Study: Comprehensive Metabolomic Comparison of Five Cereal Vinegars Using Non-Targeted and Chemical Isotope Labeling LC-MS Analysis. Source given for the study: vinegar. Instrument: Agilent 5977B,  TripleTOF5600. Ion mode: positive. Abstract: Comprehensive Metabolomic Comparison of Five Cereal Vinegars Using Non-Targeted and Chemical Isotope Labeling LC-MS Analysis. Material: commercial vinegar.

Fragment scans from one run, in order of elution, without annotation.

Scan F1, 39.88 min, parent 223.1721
mz=115.002 | I=8
mz=118.993 | I=11
mz=149.026 | I=8
mz=162.974 | I=7
mz=189.018 | I=4
mz=190.999 | I=70
mz=207.020 | I=17
mz=207.031 | I=100

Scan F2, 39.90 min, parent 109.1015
mz=51.026 | I=8
mz=54.039 | I=6
mz=65.039 | I=100
mz=77.037 | I=4
mz=80.047 | I=4
mz=80.055 | I=4
mz=81.050 | I=27
mz=93.052 | I=31
mz=94.054 | I=4
mz=94.064 | I=12

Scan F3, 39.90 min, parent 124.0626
mz=51.026 | I=14
mz=53.041 | I=29
mz=57.936 | I=23
mz=77.036 | I=44
mz=78.039 | I=97
mz=80.054 | I=54
mz=83.064 | I=100
mz=94.039 | I=39
mz=95.057 | I=10
mz=95.067 | I=39
mz=96.048 | I=39
mz=96.063 | I=49
mz=107.064 | I=41
mz=109.050 | I=10

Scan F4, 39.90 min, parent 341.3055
mz=65.043 | I=4
mz=77.042 | I=8
mz=91.057 | I=28
mz=107.051 | I=9
mz=151.052 | I=11
mz=152.063 | I=22
mz=165.070 | I=100
mz=167.091 | I=17
mz=227.087 | I=20
mz=228.096 | I=7
mz=229.026 | I=13
mz=229.037 | I=74

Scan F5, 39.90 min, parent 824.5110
mz=420.816 | I=9
mz=712.352 | I=12
mz=712.415 | I=46
mz=824.517 | I=100

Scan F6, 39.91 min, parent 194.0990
mz=50.021 | I=2
mz=51.027 | I=8
mz=55.018 | I=1
mz=58.069 | I=16
mz=77.039 | I=36
mz=79.056 | I=12
mz=107.050 | I=90
mz=130.063 | I=2
mz=135.044 | I=100
mz=149.084 | I=2
mz=152.064 | I=11
mz=191.080 | I=2
mz=194.102 | I=8

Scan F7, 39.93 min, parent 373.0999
mz=73.050 | I=10
mz=82.944 | I=4
mz=250.984 | I=32
mz=266.996 | I=27
mz=268.990 | I=100
mz=357.067 | I=73

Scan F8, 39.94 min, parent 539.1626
mz=73.050 | I=15
mz=147.063 | I=30
mz=148.066 | I=9
mz=249.986 | I=6
mz=281.062 | I=32
mz=282.058 | I=100
mz=283.046 | I=91
mz=284.054 | I=21
mz=328.972 | I=25
mz=329.965 | I=29
mz=506.106 | I=32
mz=539.160 | I=8

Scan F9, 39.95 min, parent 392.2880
mz=65.041 | I=5
mz=149.023 | I=100
mz=150.026 | I=40
mz=167.040 | I=12
mz=270.991 | I=6
mz=351.041 | I=11

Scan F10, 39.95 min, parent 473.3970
mz=137.090 | I=5
mz=165.090 | I=71
mz=195.097 | I=18
mz=207.106 | I=100

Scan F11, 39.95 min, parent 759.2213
mz=147.063 | I=15
mz=207.035 | I=12
mz=266.998 | I=26
mz=281.046 | I=10
mz=281.054 | I=40
mz=282.049 | I=27
mz=299.052 | I=17
mz=326.964 | I=11
mz=341.019 | I=9
mz=342.025 | I=11
mz=415.017 | I=12
mz=416.060 | I=29
mz=429.099 | I=35
mz=430.080 | I=21
mz=503.090 | I=14
mz=503.120 | I=23
mz=504.116 | I=9
mz=759.225 | I=100

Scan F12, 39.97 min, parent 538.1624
mz=73.048 | I=9
mz=147.069 | I=29
mz=149.063 | I=10
mz=221.084 | I=11
mz=248.986 | I=13
mz=266.023 | I=7
mz=267.013 | I=16
mz=281.053 | I=88
mz=282.044 | I=31
mz=282.064 | I=18
mz=283.049 | I=100
mz=326.968 | I=15
mz=327.963 | I=10
mz=328.961 | I=18
mz=328.979 | I=8
mz=416.032 | I=12
mz=417.042 | I=31
mz=505.108 | I=30

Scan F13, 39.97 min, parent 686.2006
mz=73.049 | I=9
mz=147.071 | I=4
mz=207.039 | I=5
mz=221.080 | I=10
mz=268.996 | I=7
mz=281.040 | I=9
mz=326.975 | I=8
mz=341.014 | I=32
mz=342.012 | I=13
mz=342.033 | I=5
mz=343.020 | I=33
mz=355.049 | I=6
mz=355.076 | I=10
mz=356.070 | I=7
mz=357.060 | I=33
mz=430.091 | I=9
mz=431.090 | I=60
mz=686.207 | I=100

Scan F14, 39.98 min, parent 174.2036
mz=72.080 | I=5
mz=100.116 | I=32
mz=101.112 | I=100
mz=143.070 | I=27

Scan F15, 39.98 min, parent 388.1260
mz=73.048 | I=25
mz=111.044 | I=4
mz=129.058 | I=4
mz=133.015 | I=4
mz=147.066 | I=5
mz=178.968 | I=4
mz=248.989 | I=16
mz=250.967 | I=31
mz=265.023 | I=12
mz=266.999 | I=100
mz=281.028 | I=4
mz=281.050 | I=12
mz=281.066 | I=1
mz=285.002 | I=2
mz=339.046 | I=1
mz=355.072 | I=71
mz=371.081 | I=9
mz=371.098 | I=4

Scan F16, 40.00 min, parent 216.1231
mz=55.055 | I=4
mz=58.068 | I=10
mz=70.069 | I=16
mz=71.051 | I=8
mz=72.086 | I=29
mz=86.100 | I=39
mz=92.903 | I=9
mz=100.111 | I=20
mz=126.092 | I=44
mz=128.108 | I=4
mz=129.055 | I=4
mz=157.025 | I=12
mz=170.063 | I=8
mz=171.184 | I=9
mz=179.074 | I=9
mz=188.122 | I=9
mz=198.108 | I=100
mz=200.143 | I=18

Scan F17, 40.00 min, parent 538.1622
mz=73.050 | I=15
mz=147.066 | I=16
mz=149.052 | I=7
mz=207.033 | I=8
mz=223.075 | I=8
mz=250.974 | I=9
mz=267.005 | I=18
mz=281.046 | I=52
mz=281.061 | I=9
mz=282.052 | I=27
mz=283.048 | I=100
mz=328.953 | I=20
mz=328.972 | I=20
mz=343.003 | I=23
mz=415.025 | I=11
mz=417.022 | I=11
mz=417.042 | I=20
mz=505.100 | I=45

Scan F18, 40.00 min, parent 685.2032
mz=73.049 | I=12
mz=207.031 | I=28
mz=221.085 | I=42
mz=266.994 | I=12
mz=267.997 | I=18
mz=281.050 | I=19
mz=341.016 | I=61
mz=342.015 | I=100
mz=355.068 | I=37
mz=356.075 | I=28
mz=400.976 | I=10
mz=401.968 | I=12
mz=401.997 | I=14
mz=429.077 | I=13
mz=429.100 | I=39
mz=430.093 | I=88
mz=475.009 | I=10
mz=685.207 | I=79

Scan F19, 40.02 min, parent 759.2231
mz=73.049 | I=6
mz=147.065 | I=18
mz=148.067 | I=2
mz=207.029 | I=4
mz=221.090 | I=8
mz=222.082 | I=14
mz=266.991 | I=9
mz=281.049 | I=53
mz=326.975 | I=2
mz=340.997 | I=3
mz=341.018 | I=8
mz=342.010 | I=5
mz=401.984 | I=3
mz=415.041 | I=11
mz=416.036 | I=24
mz=429.087 | I=7
mz=504.102 | I=62
mz=759.214 | I=100

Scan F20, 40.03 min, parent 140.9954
mz=54.940 | I=3
mz=55.950 | I=18
mz=57.937 | I=100
mz=58.072 | I=4
mz=58.940 | I=4
mz=58.947 | I=23
mz=59.931 | I=21
mz=59.941 | I=3
mz=68.060 | I=3
mz=81.055 | I=15
mz=95.061 | I=10
mz=98.961 | I=34
mz=99.934 | I=4
mz=99.967 | I=2
mz=108.065 | I=2
mz=114.954 | I=15
mz=126.969 | I=4
mz=130.947 | I=2

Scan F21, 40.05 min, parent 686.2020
mz=207.039 | I=16
mz=221.086 | I=9
mz=223.080 | I=10
mz=281.055 | I=9
mz=341.016 | I=36
mz=342.037 | I=14
mz=343.027 | I=23
mz=355.076 | I=8
mz=356.063 | I=10
mz=356.079 | I=15
mz=357.062 | I=7
mz=357.078 | I=13
mz=400.974 | I=9
mz=429.084 | I=23
mz=430.081 | I=21
mz=431.071 | I=10
mz=431.091 | I=30
mz=686.202 | I=100

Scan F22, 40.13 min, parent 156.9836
mz=53.946 | I=2
mz=54.987 | I=6
mz=55.941 | I=4
mz=55.964 | I=5
mz=56.967 | I=12
mz=57.939 | I=22
mz=59.935 | I=3
mz=69.935 | I=7
mz=70.944 | I=18
mz=71.956 | I=20
mz=72.938 | I=14
mz=74.934 | I=100
mz=78.042 | I=4
mz=83.930 | I=8
mz=84.962 | I=36
mz=98.975 | I=11
mz=110.973 | I=2
mz=114.919 | I=2

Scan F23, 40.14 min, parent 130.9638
mz=51.026 | I=17
mz=55.939 | I=25
mz=55.959 | I=16
mz=56.969 | I=43
mz=57.937 | I=56
mz=61.933 | I=14
mz=63.931 | I=28
mz=71.934 | I=46
mz=71.957 | I=18
mz=72.938 | I=69
mz=77.041 | I=52
mz=84.045 | I=52
mz=84.963 | I=38
mz=89.908 | I=100
mz=89.935 | I=19
mz=98.968 | I=19
mz=98.975 | I=22
mz=103.060 | I=26

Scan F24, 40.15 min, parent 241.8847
mz=56.945 | I=9
mz=56.964 | I=4
mz=56.971 | I=6
mz=72.940 | I=58
mz=84.960 | I=62
mz=98.977 | I=56
mz=141.964 | I=20
mz=172.857 | I=100
mz=188.855 | I=23
mz=190.074 | I=31
mz=200.854 | I=40
mz=214.036 | I=16

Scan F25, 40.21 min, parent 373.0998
mz=73.049 | I=41
mz=75.044 | I=18
mz=160.989 | I=11
mz=208.986 | I=9
mz=250.962 | I=33
mz=250.981 | I=24
mz=251.964 | I=7
mz=252.960 | I=57
mz=267.002 | I=32
mz=268.001 | I=18
mz=268.997 | I=100
mz=270.971 | I=11
mz=280.981 | I=11
mz=283.049 | I=51
mz=331.833 | I=16
mz=334.980 | I=12
mz=355.077 | I=18
mz=357.068 | I=58

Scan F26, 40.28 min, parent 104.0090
mz=58.070 | I=13
mz=59.071 | I=26
mz=60.988 | I=22
mz=62.983 | I=100
mz=72.940 | I=6
mz=73.089 | I=3

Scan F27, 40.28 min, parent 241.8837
mz=55.938 | I=35
mz=56.944 | I=57
mz=72.939 | I=54
mz=84.957 | I=23
mz=90.901 | I=12
mz=97.969 | I=100
mz=100.933 | I=21
mz=113.959 | I=18
mz=122.953 | I=14
mz=124.959 | I=19
mz=141.953 | I=23
mz=141.964 | I=60
mz=154.999 | I=16
mz=156.868 | I=11
mz=168.865 | I=22
mz=172.862 | I=64
mz=185.989 | I=23
mz=213.881 | I=43

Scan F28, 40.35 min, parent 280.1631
mz=55.935 | I=5
mz=56.941 | I=3
mz=57.072 | I=9
mz=65.039 | I=8
mz=66.043 | I=6
mz=93.031 | I=3
mz=97.977 | I=5
mz=121.026 | I=8
mz=149.023 | I=100
mz=150.027 | I=76
mz=171.033 | I=4
mz=173.052 | I=7
mz=184.039 | I=6
mz=201.887 | I=11
mz=202.044 | I=6
mz=202.053 | I=5
mz=203.854 | I=5
mz=214.966 | I=3

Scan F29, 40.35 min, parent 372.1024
mz=73.050 | I=30
mz=74.051 | I=16
mz=179.962 | I=11
mz=206.007 | I=6
mz=208.037 | I=8
mz=222.934 | I=7
mz=223.944 | I=12
mz=248.991 | I=18
mz=249.992 | I=18
mz=250.971 | I=40
mz=251.968 | I=41
mz=266.021 | I=26
mz=266.999 | I=28
mz=268.001 | I=100
mz=281.046 | I=9
mz=282.054 | I=27
mz=356.053 | I=11
mz=356.075 | I=40

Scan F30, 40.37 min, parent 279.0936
mz=57.074 | I=2
mz=65.040 | I=3
mz=77.041 | I=2
mz=84.961 | I=3
mz=93.036 | I=5
mz=121.029 | I=11
mz=127.886 | I=2
mz=149.024 | I=100
mz=171.034 | I=2
mz=173.056 | I=3
mz=183.029 | I=2
mz=191.862 | I=3
mz=201.045 | I=15
mz=279.092 | I=11
